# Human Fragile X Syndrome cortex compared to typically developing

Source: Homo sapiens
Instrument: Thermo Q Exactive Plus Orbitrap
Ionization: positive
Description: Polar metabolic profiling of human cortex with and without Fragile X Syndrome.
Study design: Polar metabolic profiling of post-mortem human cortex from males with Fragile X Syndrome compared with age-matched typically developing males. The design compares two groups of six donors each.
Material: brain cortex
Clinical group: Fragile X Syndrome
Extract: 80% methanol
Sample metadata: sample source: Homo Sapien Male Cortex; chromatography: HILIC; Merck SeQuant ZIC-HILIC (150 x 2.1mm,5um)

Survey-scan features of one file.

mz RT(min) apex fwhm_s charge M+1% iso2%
948.025 1.92 1.1e5 27 - - -
352.196 1.92 9.9e4 10 - - -
199.133 1.92 8.0e4 10 - - -
227.128 1.94 4.2e5 14 - - -
181.122 1.94 3.5e5 14 - - -
324.201 1.94 3.3e5 13 - - -
303.173 1.94 2.6e5 7 - - -
337.237 1.94 1.5e5 14 - - -
294.191 1.94 1.4e5 12 - - -
382.243 1.94 1.3e5 16 - - -
432.280 1.94 1.3e5 10 - - -
316.265 1.94 1.2e5 13 - - -
163.148 1.94 1.2e5 10 - - -
187.096 1.94 1.1e5 17 - - -
231.123 1.94 1.1e5 7 - - -
283.154 1.94 1.1e5 14 - - -
301.165 1.94 9.5e4 14 - - -
143.070 1.94 9.3e4 10 - - -
314.142 1.94 8.7e4 17 - - -
163.075 1.94 7.3e4 23 - - -
267.180 1.97 5.1e5 9 - - -
343.295 1.97 2.8e5 13 - - -
264.268 1.97 2.5e5 14 - - -
198.185 1.97 2.4e5 10 - - -
115.087 1.97 2.4e5 14 - - -
292.300 1.97 2.2e5 10 - - -
304.248 1.97 2.1e5 12 - - -
388.254 1.97 1.8e5 9 - - -
93.070 1.97 1.7e5 19 - - -
208.170 1.97 1.7e5 6 - - -
181.159 1.97 1.2e5 10 - - -
113.096 1.97 1.2e5 16 - - -
241.180 1.97 7.5e4 65 - - -
183.102 1.99 5.6e5 12 - - -
223.154 1.99 5.0e5 9 - - -
342.239 1.99 4.9e5 9 - - -
274.274 1.99 3.9e5 23 - - -
174.058 1.99 3.4e5 7 - - -
180.175 1.99 2.0e5 7 - - -
216.105 1.99 1.9e5 7 - - -
297.191 1.99 1.5e5 6 - - -
234.116 1.99 1.5e5 10 - - -
330.239 1.99 1.5e5 7 - - -
193.144 1.99 1.3e5 6 - - -
314.217 1.99 1.2e5 7 - - -
151.075 1.99 1.2e5 23 - - -
306.264 1.99 1.1e5 13 - - -
351.216 1.99 1.0e5 25 - - -
394.179 1.99 9.6e4 6 - - -
253.164 2.01 4.3e5 7 - - -
344.228 2.01 2.3e5 7 - - -
352.166 2.01 2.1e5 6 - - -
83.050 2.01 1.4e5 25 - - -
333.206 2.01 9.8e4 23 - - -
263.142 2.04 5.1e5 7 - - -
73.026 2.04 4.3e5 6 - - -
594.582 2.04 4.2e5 7 1 50 -
212.164 2.04 3.7e5 7 - - -
283.175 2.04 3.2e5 6 - - -
256.081 2.04 3.1e5 7 - - -
651.353 2.04 3.1e5 10 1 32 -
454.155 2.04 2.7e5 7 - - -
583.198 2.04 2.6e5 9 - - -
334.168 2.04 2.5e5 4 - - -
151.039 2.04 2.4e5 7 - - -
278.142 2.04 2.3e5 6 - - -
300.202 2.04 2.3e5 6 - - -
132.012 2.04 2.3e5 20 - - -
253.097 2.04 2.2e5 7 - - -
287.142 2.04 2.0e5 10 - - -
196.061 2.04 1.5e5 7 - - -
214.071 2.04 1.5e5 6 - - -
312.126 2.04 1.4e5 10 - - -
256.100 2.04 1.3e5 7 - - -
232.082 2.04 1.3e5 6 - - -
167.034 2.04 1.2e5 7 - - -
745.251 2.04 1.1e5 6 - - -
332.153 2.04 1.1e5 7 - - -
150.055 2.04 9.3e4 9 - - -
218.085 2.06 4.7e5 6 - - -
198.149 2.06 4.5e5 4 - - -
192.102 2.06 4.3e5 6 - - -
220.096 2.06 4.0e5 6 - - -
209.138 2.06 3.9e5 7 - - -
948.329 2.06 3.9e5 9 1 41 -
332.218 2.06 3.4e5 7 - - -
302.207 2.06 3.1e5 7 - - -
216.069 2.06 2.9e5 6 - - -
204.069 2.06 2.9e5 57 - - -
220.060 2.06 2.2e5 6 - - -
328.223 2.06 2.1e5 7 - - -
434.196 2.06 2.1e5 6 - - -
197.045 2.06 2.0e5 7 - - -
245.138 2.06 1.8e5 17 - - -
318.181 2.06 1.8e5 9 - - -
525.255 2.06 1.7e5 6 - - -
230.158 2.06 1.6e5 12 - - -
247.111 2.06 1.5e5 6 - - -
288.192 2.06 1.4e5 9 - - -
179.034 2.06 1.2e5 7 - - -
